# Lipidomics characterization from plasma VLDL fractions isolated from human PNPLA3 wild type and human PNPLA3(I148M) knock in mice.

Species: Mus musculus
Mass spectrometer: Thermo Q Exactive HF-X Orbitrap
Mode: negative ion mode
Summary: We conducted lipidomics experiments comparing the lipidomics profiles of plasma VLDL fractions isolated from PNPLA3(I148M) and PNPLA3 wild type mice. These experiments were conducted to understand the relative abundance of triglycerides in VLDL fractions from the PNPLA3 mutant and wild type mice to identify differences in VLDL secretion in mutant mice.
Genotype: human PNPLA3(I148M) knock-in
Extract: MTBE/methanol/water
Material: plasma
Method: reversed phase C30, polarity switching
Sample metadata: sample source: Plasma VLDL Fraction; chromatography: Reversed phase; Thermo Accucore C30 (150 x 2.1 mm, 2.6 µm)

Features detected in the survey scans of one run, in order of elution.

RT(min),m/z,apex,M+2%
21.97,299.1481,1.1e5,-
21.97,383.3534,1.0e5,-
21.99,225.8970,3.5e5,-
21.99,294.9535,3.2e5,-
21.99,402.8854,3.2e5,-
21.99,327.0925,2.5e5,-
21.99,301.0769,2.5e5,-
21.99,231.1100,2.2e5,-
21.99,224.8433,2.1e5,-
21.99,208.0492,1.8e5,-
21.99,372.1259,1.7e5,-
21.99,303.1315,1.7e5,-
21.99,213.0990,1.6e5,-
21.99,406.8814,1.6e5,-
21.99,356.9823,1.5e5,-
21.99,209.9264,1.3e5,-
21.99,341.1584,1.3e5,-
21.99,355.1242,1.3e5,-
21.99,375.1644,1.2e5,-
21.99,202.9286,9.2e4,-
22.00,301.1156,2.9e5,-
22.00,257.1257,2.3e5,-
22.00,332.9223,2.2e5,-
22.00,244.1065,2.2e5,-
22.00,266.9103,1.9e5,-
22.00,404.8822,1.7e5,-
22.00,246.1210,1.5e5,-
22.00,215.8682,1.5e5,-
22.00,219.1094,1.5e5,-
22.00,236.9297,1.5e5,-
22.00,255.1100,1.4e5,-
22.00,361.1486,1.2e5,-
22.00,345.1035,1.2e5,-
22.00,472.9143,1.1e5,-
22.00,247.7948,1.1e5,-
22.00,250.1594,1.0e5,-
22.00,582.8806,9.4e4,-
22.00,227.8941,9.3e4,-
22.00,207.9308,8.2e4,-
22.02,317.0970,3.0e5,-
22.02,334.9979,2.9e5,-
22.02,267.0102,2.7e5,-
22.02,303.9140,2.6e5,-
22.02,341.1082,2.5e5,-
22.02,227.0284,2.1e5,-
22.02,336.9422,2.1e5,-
22.02,266.0747,2.0e5,-
22.02,326.9038,2.0e5,-
22.02,241.0945,2.0e5,-
22.02,400.1091,1.8e5,-
22.02,468.8973,1.7e5,-
22.02,258.1213,1.4e5,-
22.02,200.9191,1.4e5,-
22.02,290.1112,1.4e5,-
22.02,383.1188,1.4e5,-
22.02,227.1151,1.3e5,-
22.02,259.1050,1.2e5,-
22.02,316.0769,1.2e5,-
22.02,293.1027,1.2e5,-
22.02,314.0980,9.4e4,-
22.02,744.5993,7.8e4,-
22.03,495.4790,2.9e5,-
22.03,396.8913,2.8e5,-
22.03,621.6199,2.7e5,-
22.03,593.5888,2.3e5,-
22.03,523.5101,2.2e5,-
22.03,314.1087,2.2e5,-
22.03,308.9165,2.2e5,-
22.03,331.1129,1.9e5,-
22.03,386.1298,1.7e5,-
22.03,595.5681,1.6e5,-
22.03,300.1317,1.5e5,-
22.03,713.6214,1.4e5,-
22.03,559.4407,1.4e5,-
22.03,707.6937,1.1e5,-
22.03,854.9619,1.0e5,-
22.03,485.1618,9.7e4,-
22.03,264.0953,9.1e4,-
22.03,328.0767,9.0e4,-
22.03,325.0345,8.1e4,-
22.05,537.5261,2.6e5,-
22.05,649.6510,2.5e5,-
22.05,292.0904,2.5e5,-
22.05,1028.8700,2.3e5,-
22.05,321.9440,2.2e5,-
22.05,262.0751,2.1e5,-
22.05,277.0716,1.7e5,-
22.05,265.9507,1.6e5,-
22.05,240.9288,1.6e5,-
22.05,710.6514,1.5e5,-
22.05,702.5889,1.5e5,-
22.05,317.9657,1.4e5,-
22.05,677.6827,1.4e5,-
22.05,468.4511,1.4e5,-
22.05,1011.8717,1.4e5,-
22.05,608.6080,1.3e5,-
22.05,246.9774,1.3e5,-
22.05,514.8940,1.3e5,-
22.05,279.1215,1.3e5,-
22.05,440.4194,1.2e5,-
22.05,398.8869,1.2e5,-
22.05,691.6985,1.1e5,-
22.05,297.0818,1.1e5,-
22.05,680.6656,1.1e5,-
22.05,737.5806,1.1e5,-
22.05,652.6346,1.1e5,-
22.05,387.1646,9.4e4,-
22.05,552.5449,8.9e4,-
22.06,442.8947,2.7e5,-
22.06,762.6023,1.9e5,-
22.06,278.1108,1.7e5,-
22.06,656.8863,1.6e5,-
22.06,535.9356,1.6e5,-
22.06,623.5995,1.6e5,-
22.06,343.9259,1.5e5,-
22.06,539.5057,1.4e5,-
22.06,401.9259,1.4e5,-
22.06,525.4713,1.2e5,-
22.06,352.8543,1.1e5,-
22.06,274.9766,9.7e4,-
22.07,578.8697,1.3e5,-
22.09,504.9006,3.5e5,-
22.09,723.6874,1.5e5,-
22.09,696.6589,1.2e5,-
22.09,221.1543,9.8e4,-
22.09,492.8562,8.5e4,-
22.11,639.5931,3.4e5,-
22.11,852.9646,1.6e5,-
22.11,300.9762,1.3e5,-
22.11,625.5771,1.0e5,-
22.11,542.4862,9.7e4,-
22.11,594.9639,8.7e4,-
22.11,486.4240,8.0e4,-
22.11,215.1650,7.7e4,-
22.12,751.7178,1.2e5,-
22.12,556.8724,1.0e5,-
22.14,257.9395,2.8e5,-
22.14,471.4046,1.5e5,-
22.14,514.9217,1.1e5,-
22.14,586.8380,1.0e5,-
22.14,269.1402,9.4e4,-
22.14,486.9519,8.0e4,-
22.15,514.4546,1.0e5,-
22.16,640.5957,1.6e5,-
22.18,667.6249,2.7e5,-
22.18,690.9554,2.1e5,-
22.18,346.8721,1.9e5,-
22.18,229.0501,1.3e5,-
22.19,243.0604,8.7e4,-
22.21,428.9637,2.0e5,-
22.21,797.6039,1.7e5,-
22.21,597.5460,1.6e5,-
22.21,230.0415,8.4e4,-
22.22,688.9585,3.0e5,-
22.22,695.6557,2.3e5,-
22.22,793.6300,1.2e5,-
22.22,490.8584,8.6e4,-
22.22,570.8896,7.7e4,-
22.22,585.5346,7.3e4,-
22.22,231.0487,7.3e4,-
22.24,543.0276,2.8e5,-
22.24,507.2079,1.3e5,-
22.24,301.5246,8.0e4,-
22.25,569.5144,1.8e5,-
22.25,317.9654,1.0e5,-
22.27,668.6276,1.6e5,-
22.27,212.9107,1.2e5,-
22.28,814.6017,1.2e5,-
22.28,249.1163,1.1e5,-
22.28,710.6504,1.1e5,-
22.30,484.9551,1.8e5,-
22.30,713.6213,1.7e5,-
22.30,248.8293,1.3e5,-
22.30,486.4239,9.9e4,-
22.30,453.1356,7.3e4,-
22.31,467.9483,3.0e5,-
22.31,607.6043,2.7e5,-
22.31,224.8413,2.0e5,-
22.31,454.4354,1.5e5,-
22.31,707.6936,1.4e5,-
22.31,595.5684,1.4e5,-
22.31,277.0714,1.3e5,-
22.31,623.5997,1.3e5,-
22.31,535.9352,1.3e5,-
22.31,229.9374,9.7e4,-
22.31,325.0342,9.4e4,-
22.31,393.1302,9.4e4,-
22.31,444.8920,8.5e4,-
22.33,285.9674,3.2e5,-
22.33,346.9974,3.2e5,-
22.33,701.5854,3.1e5,-
22.33,250.9644,2.8e5,-
22.33,357.0776,1.9e5,-
22.33,293.1027,1.6e5,-
22.33,435.8945,1.5e5,-
22.33,401.9259,1.5e5,-
22.33,705.7144,1.5e5,-
22.33,280.9756,1.0e5,-
22.33,364.8783,9.9e4,-
22.33,552.5452,8.0e4,-
22.34,334.9979,3.3e5,-
22.34,635.6358,2.9e5,-
22.34,332.9224,2.6e5,-
22.34,208.0493,2.0e5,-
22.34,400.9101,2.0e5,-
22.34,400.1088,1.8e5,-
22.34,376.9040,1.7e5,-
22.34,404.8827,1.5e5,-
22.34,239.0732,1.5e5,-
22.34,240.9288,1.4e5,-
22.34,255.1100,1.4e5,-
22.34,524.5135,1.4e5,-
22.34,383.1185,1.4e5,-
22.34,307.1091,1.3e5,-
22.34,375.1522,1.3e5,-
22.34,375.1645,1.2e5,-
22.34,407.1456,1.1e5,-
22.34,246.9774,9.4e4,-
22.36,362.9414,3.1e5,-
22.36,253.0888,2.9e5,-
22.36,225.8970,2.7e5,-
22.36,303.9141,2.7e5,-
22.36,267.0102,2.6e5,-
22.36,341.1081,2.4e5,-
22.36,394.8906,2.4e5,-
22.36,314.1087,2.4e5,-
22.36,327.0925,2.2e5,-
22.36,396.8914,2.2e5,-
22.36,311.1693,2.0e5,-
22.36,326.9039,2.0e5,-
22.36,227.0284,1.9e5,-
22.36,386.1298,1.9e5,-
22.36,258.9163,1.8e5,-
22.36,250.9806,1.7e5,-
22.36,317.9656,1.7e5,-
22.36,303.1317,1.6e5,-
22.36,239.9496,1.5e5,-
22.36,539.5054,1.3e5,-
22.36,215.8681,1.3e5,-
22.36,324.8687,1.3e5,-
22.36,356.1442,1.2e5,-
22.36,496.4827,1.2e5,-
22.36,514.8937,1.1e5,-
22.36,266.9106,1.1e5,-
22.36,387.1641,1.0e5,-
22.36,356.1191,1.0e5,-
22.36,299.1479,9.8e4,-
22.36,316.0775,9.6e4,-
22.36,336.1088,8.2e4,-
22.37,402.9851,2.6e5,-
22.37,241.0945,2.0e5,-
22.37,308.9164,1.9e5,-
22.37,371.1687,1.8e5,-
22.37,428.1015,1.8e5,-
22.37,404.9294,1.8e5,-
22.37,334.8979,1.7e5,-
22.37,470.9730,1.6e5,-
22.37,304.1266,1.6e5,-
22.37,355.1244,1.4e5,-
22.37,511.4738,1.4e5,-
22.37,294.0977,1.3e5,-
22.37,300.1318,1.2e5,-
22.37,227.1149,1.2e5,-
22.37,295.0159,1.1e5,-
22.37,363.0040,1.1e5,-
22.37,457.1672,1.1e5,-
22.37,227.8942,1.0e5,-
22.37,678.6862,9.6e4,-
22.37,525.4907,9.0e4,-
22.38,371.9016,3.1e5,-
22.38,294.9533,2.6e5,-
22.38,301.0769,2.3e5,-
22.38,204.9701,2.2e5,-
22.38,402.8854,2.1e5,-
22.38,439.8891,1.9e5,-
22.38,468.8974,1.7e5,-
22.38,691.6980,1.7e5,-
22.38,265.9508,1.7e5,-
22.38,286.0271,1.6e5,-
22.38,356.9834,1.4e5,-
22.38,1011.8720,1.2e5,-
22.38,248.7295,1.1e5,-
22.38,341.1583,1.0e5,-
22.38,209.9266,1.0e5,-
22.38,727.6006,9.4e4,-
22.38,791.7891,8.8e4,-
22.40,537.5261,2.7e5,-
22.40,443.1515,2.5e5,-
22.40,333.9385,2.4e5,-
22.40,455.1516,2.4e5,-
22.40,446.9064,2.3e5,-
22.40,663.6675,2.0e5,-
22.40,651.6311,1.8e5,-
22.40,258.1212,1.7e5,-
22.40,471.1468,1.5e5,-
22.40,328.0768,1.5e5,-
22.40,636.6390,1.4e5,-
22.40,297.0818,1.3e5,-
22.40,650.6553,1.3e5,-
22.40,507.8764,1.2e5,-
22.40,253.9563,1.2e5,-
22.40,714.6248,1.1e5,-
22.40,536.8850,1.1e5,-
22.40,280.0828,1.1e5,-
22.40,538.9606,1.0e5,-
22.40,339.2005,1.0e5,-
22.40,291.0869,9.7e4,-
22.40,323.0362,9.5e4,-
22.40,361.1485,9.2e4,-
22.41,439.4160,3.5e5,-
22.41,442.8945,3.3e5,-
22.41,385.9393,3.3e5,-
22.41,242.1763,2.6e5,-
22.41,1028.8709,2.4e5,-
22.41,321.9440,2.2e5,-
22.41,421.9425,2.0e5,-
22.41,679.6625,1.9e5,-
22.41,343.9259,1.5e5,-
22.41,468.4509,1.5e5,-
22.41,264.0952,1.4e5,-
22.41,608.6080,1.2e5,-
22.41,389.9313,1.1e5,-
22.41,462.3232,1.0e5,-
22.41,202.9286,9.7e4,-
22.43,709.6470,2.6e5,-
22.43,510.8818,1.6e5,-
22.43,455.4113,1.6e5,-
22.43,664.6711,1.4e5,-
22.43,469.9138,1.3e5,-
22.43,737.5817,1.3e5,-
22.43,557.9177,1.2e5,-
22.43,622.6232,1.0e5,-
22.43,414.9852,7.6e4,-
22.44,540.8581,2.2e5,-
22.44,677.6826,1.6e5,-
22.44,383.3534,1.1e5,-
22.44,578.8694,9.7e4,-
22.44,393.1303,7.7e4,-
22.44,863.8439,7.7e4,-
22.46,625.5771,1.4e5,-
22.46,1029.8755,1.3e5,-
22.46,257.9394,1.2e5,-
22.46,588.8354,1.1e5,-
22.46,243.1173,1.0e5,-
22.47,667.6249,3.1e5,-
22.47,612.5643,2.4e5,-
22.47,262.0751,1.7e5,-
22.47,248.8284,1.1e5,-
22.47,250.1597,1.1e5,-
22.49,346.8720,1.5e5,-
22.49,303.1318,8.3e4,-
22.50,249.1497,1.5e5,-
22.50,486.4228,8.9e4,-
22.50,243.1026,8.9e4,-
22.55,248.9387,2.6e5,-
22.55,471.4045,1.5e5,-
22.55,751.7178,1.3e5,-
22.55,231.0486,1.2e5,-
22.55,484.4465,7.0e4,-
22.56,249.1171,1.3e5,-
22.56,458.8951,1.1e5,-
22.56,358.0862,9.1e4,-
22.56,508.8937,8.9e4,-
22.56,267.0105,7.7e4,-
22.58,852.9647,1.5e5,-
22.58,779.7494,1.1e5,-
22.58,586.8376,9.6e4,-
22.59,723.6866,2.2e5,-
22.59,507.2075,1.4e5,-
22.59,854.9616,8.7e4,-
22.61,688.9583,3.1e5,-
22.61,543.0274,2.9e5,-
22.61,695.6557,2.6e5,-
22.61,668.6275,1.5e5,-
22.61,548.8834,7.5e4,-
22.61,705.7138,6.9e4,-
22.62,212.9789,2.0e5,-
22.62,384.9482,1.2e5,-
22.62,247.0940,1.1e5,-
22.64,472.9363,1.2e5,-
22.64,269.1399,1.1e5,-
22.64,514.4542,9.3e4,-
22.64,524.5135,8.2e4,-
22.65,522.9116,9.9e4,-
22.66,798.6074,1.1e5,-
22.66,243.1173,1.1e5,-
22.66,838.9500,9.7e4,-
22.66,457.1673,8.8e4,-
22.70,625.5771,1.0e5,-
22.70,544.9672,8.8e4,-
22.70,570.5171,8.0e4,-
22.70,383.1191,7.2e4,-
22.71,814.6019,1.6e5,-
22.71,500.9066,1.4e5,-
22.71,594.9637,9.5e4,-
22.71,243.0603,8.4e4,-
22.71,529.4712,7.4e4,-
22.73,209.1543,2.2e5,-
22.73,797.6036,1.6e5,-
22.73,221.1543,9.0e4,-
